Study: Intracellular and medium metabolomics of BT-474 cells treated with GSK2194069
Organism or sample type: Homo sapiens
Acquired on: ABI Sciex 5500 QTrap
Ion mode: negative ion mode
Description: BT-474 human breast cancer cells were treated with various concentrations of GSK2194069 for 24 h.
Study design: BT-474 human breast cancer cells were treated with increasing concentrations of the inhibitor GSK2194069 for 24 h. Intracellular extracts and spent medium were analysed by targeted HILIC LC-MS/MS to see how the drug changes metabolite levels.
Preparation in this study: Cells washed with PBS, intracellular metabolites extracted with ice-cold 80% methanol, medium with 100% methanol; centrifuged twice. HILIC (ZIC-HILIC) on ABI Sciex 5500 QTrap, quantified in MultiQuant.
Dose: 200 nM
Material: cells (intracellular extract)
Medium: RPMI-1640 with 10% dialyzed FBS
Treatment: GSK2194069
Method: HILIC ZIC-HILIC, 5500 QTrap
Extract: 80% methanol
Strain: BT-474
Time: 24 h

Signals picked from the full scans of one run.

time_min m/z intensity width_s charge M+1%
1.41 269.249 2.0e4 20 - -
1.56 255.230 3.6e5 20 - -
1.56 253.217 8.1e4 20 - -
1.57 227.202 1.8e4 15 - -
1.61 78.960 1.7e4 6 - -
1.61 78.960 9.8e3 10 - -
1.62 93.035 2.6e5 5 - -
1.62 195.045 1.8e5 5 - -
1.62 78.960 6.3e3 6 - -
1.71 88.052 8.1e4 10 - -
2.74 93.035 1.6e6 4 - -
2.74 195.045 1.0e6 4 - -
2.77 88.052 1.7e6 4 - -
2.77 59.014 7.1e5 121 - -
2.77 73.030 6.9e5 4 - -
2.77 78.960 3.1e4 4 - -
2.81 78.960 2.9e4 5 - -
2.86 78.960 1.5e4 11 - -
2.93 71.014 2.0e5 18 - -
2.95 87.009 1.3e5 17 - -
3.25 78.960 2.7e3 3 - -
3.29 78.960 2.5e3 7 - -
3.60 78.960 1.4e3 9 - -
3.80 78.960 1.3e3 4 - -
3.86 147.045 7.6e5 19 - -
3.92 78.960 1.3e3 4 - -
4.07 408.011 1.2e2 5 - -
4.10 78.960 1.1e3 6 - -
4.12 44.998 8.9e5 119 - -
4.21 78.960 8.5e2 7 - -
4.32 78.960 6.2e2 5 - -
4.36 78.960 6.2e2 6 - -
4.42 78.960 1.4e4 3 - -
4.46 78.960 2.0e4 6 - -
4.53 78.960 1.8e4 2 - -
4.72 408.011 1.7e3 5 - -
4.74 408.011 2.0e3 7 - -
4.87 78.960 6.7e4 4 - -
4.88 408.011 5.1e3 4 - -
4.93 408.011 4.9e2 4 - -
4.98 78.960 3.3e5 6 - -
5.03 78.960 3.3e5 3 - -
5.03 408.011 2.5e4 10 - -
5.06 78.960 2.5e5 5 - -
5.11 78.960 1.3e5 4 - -
5.14 408.011 4.5e3 9 - -
5.17 78.960 2.5e4 3 - -
5.17 408.011 4.1e3 4 - -
5.22 78.960 3.0e3 5 - -
5.26 87.009 2.0e4 20 - -
5.41 78.960 2.0e4 6 - -
5.44 78.960 3.4e4 4 - -
5.44 408.011 1.1e4 4 - -
5.47 408.011 2.7e4 5 - -
5.49 78.960 1.5e5 4 - -
5.56 78.960 3.0e5 3 - -
5.58 408.011 1.7e5 10 - -
5.59 78.960 4.6e5 4 - -
5.59 408.011 1.6e5 5 - -
5.65 78.960 3.8e5 4 - -
5.65 408.011 1.5e5 4 - -
5.67 408.011 9.6e4 3 - -
5.68 78.960 2.2e5 4 - -
5.68 99.009 9.0e2 11 - -
5.72 408.011 5.9e4 4 - -
5.74 78.960 7.4e4 4 - -
5.74 79.957 1.0e3 7 - -
5.76 78.960 6.1e4 3 - -
5.76 408.011 1.9e4 5 - -
5.79 78.960 2.3e4 4 - -
5.82 78.960 2.4e4 4 - -
5.84 408.011 9.5e3 7 - -
5.89 78.960 9.4e3 4 - -
5.89 408.011 4.8e3 5 - -
5.95 78.960 1.1e4 4 - -
5.97 120.012 2.6e4 34 - -
5.97 78.960 1.0e4 5 - -
6.00 78.960 9.8e3 5 - -
6.05 79.957 1.6e3 6 - -
6.11 272.900 7.8e5 11 - -
6.11 88.040 9.1e4 5 - -
6.11 78.960 7.7e4 9 - -
6.11 408.011 9.0e3 5 - -
6.13 78.960 8.2e4 7 - -
6.19 78.960 2.0e4 5 - -
6.24 88.040 2.5e6 5 - -
6.24 87.009 1.0e4 14 - -
6.30 88.040 4.0e6 6 - -
6.34 78.960 2.9e5 7 - -
6.38 102.056 1.3e7 13 - -
6.38 128.035 7.4e6 12 - -
6.38 78.960 2.6e5 5 - -
6.38 408.011 1.1e5 10 - -
6.40 88.040 3.5e6 7 - -
6.42 408.011 8.9e4 4 - -
6.48 79.957 1.1e7 12 - -
6.60 88.040 6.2e6 12 - -
6.63 88.040 6.8e6 6 - -
6.63 408.011 5.7e3 4 - -
6.67 115.004 2.0e6 12 - -
6.70 87.009 1.1e4 12 - -
6.72 78.960 2.0e3 5 - -
6.74 408.011 3.4e3 6 - -
6.76 78.960 8.3e3 5 - -
6.88 73.033 1.9e6 11 - -
6.88 99.009 2.3e5 11 - -
6.88 71.014 3.5e4 5 - -
6.92 78.960 2.1e3 5 - -
6.94 88.040 3.4e5 4 - -
6.98 88.040 3.7e5 5 - -
7.00 71.014 3.6e4 4 - -
7.00 78.960 5.8e3 5 - -
7.02 88.040 1.7e5 5 - -
7.09 71.014 3.6e4 8 - -
7.09 115.004 1.7e4 12 - -
7.11 78.960 6.0e3 8 - -
7.16 408.011 3.4e3 8 - -
7.20 120.012 2.6e5 8 - -
7.20 74.007 7.4e4 8 - -
7.20 78.960 7.1e3 9 - -
7.22 408.011 3.8e3 5 - -
7.24 78.960 8.9e3 13 - -
7.24 78.960 5.7e3 5 - -
7.26 78.960 7.8e3 9 - -
7.35 115.004 2.5e6 4 - -
7.45 115.004 6.9e6 11 - -
7.45 71.014 2.8e6 11 - -
7.47 71.014 6.9e5 11 - -
7.56 408.011 9.5e3 13 - -
7.56 78.960 3.9e3 6 - -
7.61 408.011 1.1e4 6 - -
7.61 78.960 2.1e3 10 - -
7.68 408.011 7.2e3 10 - -
7.90 78.960 4.3e4 6 - -
7.93 408.011 1.3e5 10 - -
7.95 408.011 1.5e5 8 - -
7.95 408.011 2.6e4 8 - -
7.97 426.020 8.4e4 11 - -
7.97 78.960 6.9e4 8 - -
8.00 408.011 1.4e5 6 - -
8.04 78.960 3.8e4 7 - -
8.04 74.007 1.1e3 7 - -
8.07 408.011 5.9e4 4 - -
8.09 78.960 2.0e4 4 - -
8.15 78.960 1.0e4 5 - -
8.15 408.011 5.1e3 8 - -
8.42 78.960 8.5e3 9 - -
8.42 408.011 1.6e3 10 - -
8.52 426.020 5.6e2 8 - -
8.54 99.009 2.0e3 4 - -
8.76 111.009 9.2e6 24 - -
8.76 173.009 1.1e6 17 - -
8.78 78.960 1.8e3 9 - -
8.79 87.009 5.4e3 18 - -
8.83 78.960 4.8e3 4 - -
8.88 78.960 4.0e3 12 - -
8.90 78.960 3.2e3 7 - -
8.93 408.011 3.1e2 5 - -
8.97 78.960 3.2e3 7 - -
8.97 78.960 1.4e3 4 - -
9.07 408.011 2.8e2 7 - -
9.19 78.960 1.1e3 10 - -
9.26 408.011 4.1e2 5 - -
12.87 131.083 1.9e6 18 - -
12.87 156.078 1.2e5 18 - -
